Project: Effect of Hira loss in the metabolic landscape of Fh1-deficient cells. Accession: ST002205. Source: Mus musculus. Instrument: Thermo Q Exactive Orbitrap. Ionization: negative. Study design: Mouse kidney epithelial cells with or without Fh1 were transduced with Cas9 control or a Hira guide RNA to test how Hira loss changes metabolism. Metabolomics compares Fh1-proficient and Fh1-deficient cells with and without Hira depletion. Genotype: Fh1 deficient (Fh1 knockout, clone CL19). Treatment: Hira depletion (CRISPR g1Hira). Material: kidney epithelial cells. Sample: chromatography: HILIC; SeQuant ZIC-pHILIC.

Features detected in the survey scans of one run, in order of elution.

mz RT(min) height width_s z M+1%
122.036 2.51 8.6e4 6 - -
124.052 2.51 8.5e4 8 - -
132.057 2.51 8.5e4 8 - -
121.052 2.51 7.5e4 6 - -
421.228 2.51 7.4e4 7 - -
381.204 2.53 8.8e5 19 1 20
116.929 2.53 5.4e5 51 - -
763.563 2.53 5.2e5 12 - -
848.603 2.53 3.7e5 19 - -
328.156 2.53 3.7e5 27 1 21
806.593 2.53 3.0e5 14 - -
311.170 2.53 2.4e5 21 - -
325.185 2.53 2.0e5 23 1 24
317.140 2.53 2.0e5 22 - -
778.561 2.53 1.9e5 20 - -
275.093 2.53 1.8e5 19 - -
261.114 2.53 1.7e5 21 - -
418.188 2.53 1.3e5 19 - -
178.816 2.53 1.3e5 61 - -
163.040 2.53 1.3e5 8 - -
267.109 2.53 1.2e5 11 - -
314.141 2.53 1.2e5 20 - -
219.114 2.53 1.2e5 9 - -
766.524 2.53 1.1e5 21 - -
832.608 2.53 9.3e4 9 - -
776.546 2.53 9.3e4 21 - -
134.865 2.53 9.1e4 7 - -
805.580 2.53 9.0e4 13 - -
791.529 2.53 8.9e4 12 - -
765.570 2.53 7.9e4 12 - -
735.531 2.53 7.7e4 9 - -
149.061 2.53 7.5e4 27 - -
138.020 2.55 9.2e5 47 - -
225.077 2.55 9.1e5 9 - -
227.093 2.55 7.4e5 6 - -
386.183 2.55 7.0e5 8 1 21
269.104 2.55 6.7e5 12 1 13
152.072 2.55 6.3e5 7 - -
265.149 2.55 5.4e5 35 - -
114.936 2.55 4.9e5 7 - -
